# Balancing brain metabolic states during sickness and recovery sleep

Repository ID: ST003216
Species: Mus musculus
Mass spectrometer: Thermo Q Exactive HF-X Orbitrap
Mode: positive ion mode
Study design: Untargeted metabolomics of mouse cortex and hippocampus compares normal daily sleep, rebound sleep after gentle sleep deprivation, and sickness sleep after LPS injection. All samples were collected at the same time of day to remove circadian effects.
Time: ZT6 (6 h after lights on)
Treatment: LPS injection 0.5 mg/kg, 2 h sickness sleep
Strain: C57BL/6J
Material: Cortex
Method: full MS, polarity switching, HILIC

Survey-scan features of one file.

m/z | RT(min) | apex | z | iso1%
274.9358 | 16.00 | 2.9e6 | - | -
318.8998 | 16.00 | 2.3e6 | - | -
296.9179 | 16.00 | 2.3e6 | - | -
106.9715 | 16.00 | 1.8e6 | - | -
208.9385 | 16.00 | 1.6e6 | - | -
358.9181 | 16.00 | 1.4e6 | - | -
380.9000 | 16.00 | 1.3e6 | - | -
486.8642 | 16.00 | 8.3e5 | - | -
252.9281 | 16.00 | 7.5e5 | - | -
610.8650 | 16.00 | 4.7e5 | - | -
358.8921 | 16.00 | 3.7e5 | - | -
590.8555 | 16.00 | 3.3e5 | - | -
157.0836 | 16.00 | 3.1e5 | - | -
727.8197 | 16.00 | 2.9e5 | - | -
694.8473 | 16.00 | 2.9e5 | - | -
212.9357 | 16.02 | 1.1e6 | - | -
526.8828 | 16.02 | 1.0e6 | - | -
592.8281 | 16.02 | 4.0e5 | - | -
261.9615 | 16.03 | 6.8e5 | - | -
84.9112 | 16.05 | 8.9e5 | - | -
184.9199 | 16.07 | 4.7e6 | - | -
568.7837 | 16.07 | 7.0e5 | - | -
502.8122 | 16.07 | 6.0e5 | - | -
608.7769 | 16.07 | 3.8e5 | - | -
86.9087 | 16.07 | 3.2e5 | - | -
674.7481 | 16.07 | 3.0e5 | - | -
250.8916 | 16.09 | 4.3e6 | - | -
290.8839 | 16.09 | 3.0e6 | - | -
356.8556 | 16.09 | 1.8e6 | - | -
396.8481 | 16.09 | 1.3e6 | - | -
462.8198 | 16.09 | 1.0e6 | - | -
334.8736 | 16.09 | 5.8e5 | - | -
408.8186 | 16.09 | 5.2e5 | - | -
448.8112 | 16.09 | 4.4e5 | - | -
224.9124 | 16.09 | 3.5e5 | - | -
542.8566 | 16.09 | 3.5e5 | - | -
396.8741 | 16.09 | 3.4e5 | - | -
374.8920 | 16.09 | 2.7e5 | - | -
200.8938 | 16.11 | 2.0e6 | - | -
280.8727 | 16.11 | 1.5e6 | - | -
302.8546 | 16.11 | 9.9e5 | - | -
412.8220 | 16.11 | 6.9e5 | - | -
342.8469 | 16.11 | 6.6e5 | - | -
478.7936 | 16.11 | 6.4e5 | - | -
312.8917 | 16.11 | 5.1e5 | - | -
290.9098 | 16.11 | 4.2e5 | - | -
584.7579 | 16.11 | 3.2e5 | - | -
228.9097 | 16.11 | 3.0e5 | - | -
252.8895 | 16.11 | 2.9e5 | - | -
266.8654 | 16.13 | 2.9e6 | - | -
258.8908 | 16.13 | 2.2e6 | - | -
306.8578 | 16.13 | 2.0e6 | - | -
372.8295 | 16.13 | 1.1e6 | - | -
318.8284 | 16.13 | 6.0e5 | - | -
428.7959 | 16.13 | 5.2e5 | - | -
494.7674 | 16.13 | 4.4e5 | - | -
358.8209 | 16.13 | 3.8e5 | - | -
350.8475 | 16.13 | 3.4e5 | - | -
424.7924 | 16.13 | 2.9e5 | - | -
236.9089 | 16.15 | 4.0e6 | - | -
200.8938 | 16.15 | 3.9e6 | - | -
322.8318 | 16.15 | 1.4e6 | - | -
122.9455 | 16.15 | 1.0e6 | - | -
296.8466 | 16.15 | 1.0e6 | - | -
388.8034 | 16.15 | 9.0e5 | - | -
80.9538 | 16.15 | 8.3e5 | - | -
306.8838 | 16.15 | 4.8e5 | - | -
444.7697 | 16.15 | 4.7e5 | - | -
202.8919 | 16.15 | 4.5e5 | - | -
324.8299 | 16.15 | 3.6e5 | - | -
268.8634 | 16.15 | 3.4e5 | - | -
328.8656 | 16.15 | 3.4e5 | - | -
244.8835 | 16.15 | 2.7e5 | - | -
282.8393 | 16.17 | 3.2e6 | - | -
274.8646 | 16.17 | 2.2e6 | - | -
171.1128 | 16.17 | 1.8e6 | - | -
338.8057 | 16.17 | 1.2e6 | - | -
404.7774 | 16.17 | 8.7e5 | - | -
284.8374 | 16.17 | 6.3e5 | - | -
334.8023 | 16.17 | 5.6e5 | - | -
344.8397 | 16.17 | 4.3e5 | - | -
460.7436 | 16.17 | 3.9e5 | - | -
382.7951 | 16.17 | 3.9e5 | - | -
340.8038 | 16.17 | 3.2e5 | - | -
390.7686 | 16.17 | 3.0e5 | - | -
312.8204 | 16.18 | 1.1e6 | - | -
420.7511 | 16.18 | 7.5e5 | - | -
260.8574 | 16.18 | 4.6e5 | - | -
558.6632 | 16.18 | 4.0e5 | - | -
276.8628 | 16.18 | 3.3e5 | - | -
422.7490 | 16.18 | 3.0e5 | - | -
314.8185 | 16.18 | 2.8e5 | - | -
298.8132 | 16.20 | 4.0e6 | - | -
216.8677 | 16.20 | 4.0e6 | - | -
300.8113 | 16.20 | 1.2e6 | - | -
322.8577 | 16.20 | 8.4e5 | - | -
218.8659 | 16.20 | 7.4e5 | - | -
360.8133 | 16.20 | 5.7e5 | - | -
350.7762 | 16.20 | 5.4e5 | - | -
94.9370 | 16.20 | 5.1e5 | - | -
176.8944 | 16.20 | 4.3e5 | - | -
476.7179 | 16.20 | 3.3e5 | - | -
176.8701 | 16.20 | 3.2e5 | - | -
422.8138 | 16.20 | 3.1e5 | - | -
406.7425 | 16.20 | 3.0e5 | - | -
660.6816 | 16.20 | 2.9e5 | - | -
522.7700 | 16.20 | 2.8e5 | - | -
354.7795 | 16.22 | 1.5e6 | - | -
436.7252 | 16.22 | 9.9e5 | - | -
356.7777 | 16.22 | 6.0e5 | - | -
438.7232 | 16.22 | 5.3e5 | - | -
622.7262 | 16.22 | 5.2e5 | - | -
398.7694 | 16.22 | 4.7e5 | - | -
492.6917 | 16.22 | 4.5e5 | - | -
460.7694 | 16.22 | 3.6e5 | - | -
574.6372 | 16.22 | 3.4e5 | - | -
494.6900 | 16.22 | 2.7e5 | - | -
243.9805 | 16.24 | 1.1e6 | - | -
370.7535 | 16.26 | 2.9e6 | - | -
238.8755 | 16.26 | 1.7e6 | - | -
232.0403 | 16.26 | 5.5e5 | - | -
98.9258 | 16.26 | 4.0e5 | - | -
540.7420 | 16.26 | 2.9e5 | - | -
232.8416 | 16.28 | 4.7e6 | - | -
338.8316 | 16.28 | 4.0e6 | - | -
376.7874 | 16.28 | 2.0e6 | - | -
452.6991 | 16.28 | 1.6e6 | - | -
438.7878 | 16.28 | 1.5e6 | - | -
234.8397 | 16.28 | 1.4e6 | - | -
180.8715 | 16.28 | 1.4e6 | - | -
340.8298 | 16.28 | 1.2e6 | - | -
372.7515 | 16.28 | 1.2e6 | - | -
140.9175 | 16.28 | 1.1e6 | - | -
292.8367 | 16.28 | 9.2e5 | - | -
378.7855 | 16.28 | 7.4e5 | - | -
508.6658 | 16.28 | 6.4e5 | - | -
81.9878 | 16.28 | 5.6e5 | - | -
440.7856 | 16.28 | 5.5e5 | - | -
416.7413 | 16.28 | 4.2e5 | - | -
240.8736 | 16.28 | 3.3e5 | - | -
276.8313 | 16.30 | 2.2e6 | - | -
476.7436 | 16.30 | 9.5e5 | - | -
414.7432 | 16.30 | 9.3e5 | - | -
454.6970 | 16.30 | 8.9e5 | - | -
538.7440 | 16.30 | 7.9e5 | - | -
590.6112 | 16.30 | 6.2e5 | - | -
278.8294 | 16.30 | 5.6e5 | - | -
277.0947 | 16.30 | 4.3e5 | - | -
478.7416 | 16.30 | 3.9e5 | - | -
592.6090 | 16.30 | 3.6e5 | - | -
614.6556 | 16.30 | 2.9e5 | - | -
146.1651 | 16.30 | 2.8e5 | - | -
638.7002 | 16.32 | 1.1e6 | - | -
176.8786 | 16.32 | 1.0e6 | - | -
576.6999 | 16.32 | 6.1e5 | 1 | 35
514.6996 | 16.32 | 6.1e5 | 1 | 31
640.6981 | 16.32 | 5.7e5 | - | -
176.8809 | 16.32 | 5.6e5 | - | -
676.6559 | 16.32 | 5.4e5 | 1 | 48
198.9227 | 16.32 | 5.1e5 | - | -
318.7832 | 16.32 | 4.3e5 | - | -
552.6553 | 16.32 | 4.3e5 | - | -
510.6636 | 16.32 | 3.7e5 | - | -
776.6122 | 16.32 | 3.6e5 | - | -
422.7166 | 16.33 | 5.0e5 | - | -
94.9314 | 16.33 | 4.4e5 | - | -
738.6562 | 16.33 | 2.8e5 | - | -
176.8935 | 16.35 | 3.5e5 | - | -
504.6620 | 16.39 | 4.5e5 | - | -
428.7506 | 16.39 | 3.6e5 | - | -
690.6633 | 16.39 | 2.9e5 | - | -
366.7502 | 16.41 | 1.2e6 | - | -
590.7073 | 16.41 | 3.9e5 | - | -
466.7065 | 16.41 | 3.0e5 | - | -
628.6629 | 16.41 | 2.8e5 | 1 | 56
492.7488 | 16.41 | 2.7e5 | - | -
328.7944 | 16.43 | 2.2e6 | - | -
132.1019 | 16.43 | 2.2e6 | - | -
390.7947 | 16.43 | 7.9e5 | - | -
490.7510 | 16.43 | 7.4e5 | - | -
330.7925 | 16.43 | 6.2e5 | - | -
368.7484 | 16.43 | 4.0e5 | - | -
392.7928 | 16.43 | 2.9e5 | - | -
290.8386 | 16.45 | 4.5e6 | - | -
194.0845 | 16.45 | 3.1e6 | - | -
642.6703 | 16.45 | 4.0e5 | - | -
198.9531 | 16.47 | 1.5e6 | - | -
542.7142 | 16.47 | 9.1e5 | - | -
544.7124 | 16.47 | 3.5e5 | - | -
312.8205 | 16.48 | 8.7e5 | - | -
350.7764 | 16.48 | 4.5e5 | - | -
506.7562 | 16.48 | 3.7e5 | - | -
756.6341 | 16.48 | 3.1e5 | - | -
466.8025 | 16.50 | 2.0e6 | - | -
504.7582 | 16.50 | 1.5e6 | - | -
274.8647 | 16.50 | 1.4e6 | - | -
254.8808 | 16.50 | 1.1e6 | - | -
526.7402 | 16.50 | 7.0e5 | - | -
680.7222 | 16.50 | 6.4e5 | - | -
718.6778 | 16.50 | 4.3e5 | - | -
